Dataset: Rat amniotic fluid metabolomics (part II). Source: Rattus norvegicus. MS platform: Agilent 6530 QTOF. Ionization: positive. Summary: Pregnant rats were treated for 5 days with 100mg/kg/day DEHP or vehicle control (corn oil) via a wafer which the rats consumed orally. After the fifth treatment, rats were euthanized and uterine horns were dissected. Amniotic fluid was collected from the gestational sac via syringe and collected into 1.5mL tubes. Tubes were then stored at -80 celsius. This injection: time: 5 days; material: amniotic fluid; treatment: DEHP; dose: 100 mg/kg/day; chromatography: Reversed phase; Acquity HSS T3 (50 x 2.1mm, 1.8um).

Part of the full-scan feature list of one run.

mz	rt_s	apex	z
539.304	1336	2.4e3	-
572.267	1336	2.4e3	-
543.775	1336	2.3e3	-
776.490	1336	2.3e3	-
531.798	1336	2.3e3	-
517.810	1336	2.1e3	-
478.323	1336	2.0e3	-
770.962	1336	1.9e3	-
418.767	1336	1.9e3	-
476.276	1336	9.7e3	1
298.145	1336	9.2e3	2
277.212	1336	5.7e3	-
441.282	1336	4.9e3	-
527.301	1336	4.9e3	2
318.611	1336	3.4e3	2
485.294	1336	2.7e3	2
537.304	1336	2.5e3	-
503.294	1336	2.3e3	-
441.777	1336	2.0e3	-
259.204	1337	3.0e3	-
513.263	1337	2.3e3	2
255.231	1337	2.1e3	-
492.241	1337	2.0e3	-
474.339	1337	1.8e3	-
606.310	1337	1.8e3	-
480.309	1337	8.7e3	-
540.819	1337	2.5e3	-
406.329	1337	2.2e3	-
368.426	1338	4.3e3	1
384.197	1338	4.1e3	-
355.274	1338	2.4e3	-
397.246	1338	2.0e3	-
299.258	1338	6.4e3	-
293.162	1338	5.6e3	-
271.635	1338	2.6e3	-
301.641	1338	2.0e3	-
413.249	1338	1.8e3	-
172.973	1339	2.1e3	-
505.303	1339	7.4e3	1
97.970	1339	6.0e3	-
365.267	1339	4.1e3	-
369.248	1339	2.5e3	-
146.959	1339	2.2e3	-
140.068	1339	2.1e3	-
499.357	1339	2.0e3	-
392.303	1339	1.8e3	-
411.287	1340	5.5e3	-
336.324	1340	4.9e3	-
214.918	1340	4.4e3	-
393.298	1340	2.1e3	-
113.970	1340	2.0e3	-
117.955	1340	2.0e3	-
133.973	1340	1.9e3	-
304.656	1340	9.9e3	2
570.357	1340	7.1e3	1
592.337	1340	4.2e3	1
414.432	1340	3.6e3	-
269.245	1340	3.4e3	-
339.246	1340	3.2e3	-
336.256	1340	3.2e3	-
447.270	1340	1.9e3	-
528.312	1341	9.6e3	-
283.632	1341	8.6e3	2
394.277	1341	4.1e3	-
336.259	1341	3.4e3	-
408.342	1341	2.6e3	-
427.257	1341	1.9e3	-
349.224	1341	3.7e3	-
379.231	1341	3.1e3	-
330.253	1341	2.4e3	-
368.261	1341	2.4e3	-
211.933	1341	2.3e3	-
364.315	1341	1.9e3	-
305.017	1341	1.9e3	-
352.319	1342	7.5e3	-
291.228	1342	3.4e3	-
409.260	1342	2.6e3	-
305.659	1342	2.3e3	-
92.474	1342	2.1e3	-
535.323	1342	1.9e3	-
112.988	1342	1.8e3	-
333.243	1342	8.2e3	-
439.251	1342	2.9e3	-
421.278	1342	2.0e3	2
572.364	1342	1.9e3	-
290.639	1343	9.2e3	1
530.323	1343	6.2e3	-
284.643	1343	5.5e3	-
560.311	1343	5.1e3	-
553.324	1343	5.0e3	2
562.390	1343	4.1e3	-
267.168	1343	3.6e3	-
596.280	1343	3.5e3	-
291.145	1343	3.1e3	-
366.292	1343	3.1e3	-
466.534	1343	2.4e3	-
331.619	1343	2.3e3	-
550.815	1343	2.3e3	-
330.617	1343	2.2e3	-
628.287	1343	2.1e3	-
430.786	1343	1.8e3	-
594.350	1343	1.8e3	-
605.422	1343	9.0e3	1
612.324	1343	9.0e3	1
322.632	1343	8.6e3	-
502.292	1343	8.3e3	1
520.306	1343	8.1e3	2
602.295	1343	7.0e3	1
552.317	1343	5.2e3	2
446.792	1343	4.6e3	2
282.652	1343	4.6e3	-
453.799	1343	3.8e3	-
309.631	1343	3.8e3	-
288.141	1343	3.0e3	-
521.317	1343	2.5e3	-
531.341	1343	2.4e3	-
317.619	1343	2.4e3	-
481.322	1344	8.5e3	-
649.449	1344	6.0e3	1
401.269	1344	4.6e3	-
539.286	1344	2.0e3	-
693.475	1344	5.0e3	-
339.244	1344	4.1e3	-
737.502	1344	2.8e3	1
159.609	1344	2.4e3	-
381.250	1344	2.4e3	-
467.301	1345	3.7e3	-
280.263	1345	9.5e3	-
277.214	1345	6.1e3	1
416.772	1345	2.0e3	-
443.317	1345	1.9e3	-
352.221	1346	8.0e3	-
311.190	1346	5.4e3	-
618.351	1346	3.3e3	-
596.369	1346	2.9e3	-
334.244	1346	2.6e3	-
471.300	1346	2.5e3	-
156.098	1346	2.2e3	-
394.764	1346	1.8e3	-
329.244	1346	7.7e3	1
176.613	1346	6.9e3	2
322.266	1346	6.7e3	-
356.227	1346	4.3e3	-
357.208	1346	4.3e3	-
539.397	1346	3.8e3	-
354.199	1346	3.5e3	-
383.255	1346	3.3e3	-
312.186	1346	3.3e3	-
490.313	1346	2.1e3	-
413.733	1346	2.0e3	2
175.113	1347	7.9e3	-
273.180	1347	7.8e3	-
299.190	1347	5.0e3	-
335.152	1347	4.6e3	-
502.326	1347	4.3e3	1
517.361	1347	4.0e3	-
314.171	1347	3.7e3	-
579.331	1347	3.5e3	-
415.283	1347	2.9e3	-
287.676	1347	2.9e3	-
147.111	1347	2.2e3	-
535.331	1347	2.0e3	-
469.313	1347	7.8e3	1
439.295	1347	5.3e3	-
239.134	1347	4.2e3	-
285.141	1347	3.4e3	-
183.576	1347	3.2e3	-
397.123	1347	2.9e3	-
369.349	1347	2.7e3	-
161.110	1347	2.0e3	-
572.372	1348	1.0e4	1
337.263	1348	9.9e3	1
530.325	1348	9.5e3	-
284.640	1348	9.3e3	2
209.120	1348	6.1e3	2
460.282	1348	4.9e3	1
552.313	1348	2.9e3	-
473.338	1348	2.6e3	-
196.577	1348	2.0e3	-
197.119	1348	5.7e3	-
359.257	1348	4.1e3	-
532.340	1348	3.7e3	-
319.232	1348	2.8e3	-
382.262	1348	2.4e3	-
274.655	1349	4.7e3	-
510.358	1349	4.6e3	-
399.299	1349	3.7e3	-
168.122	1349	3.8e3	-
340.219	1349	3.4e3	-
494.565	1349	3.2e3	1
147.609	1349	2.0e3	-
303.235	1350	8.1e3	-
171.095	1350	4.2e3	-
679.420	1350	3.1e3	-
305.019	1350	2.2e3	-
304.247	1350	2.0e3	-
133.971	1350	2.0e3	-
283.263	1350	6.2e3	1
334.250	1350	2.2e3	-
336.250	1350	2.2e3	-
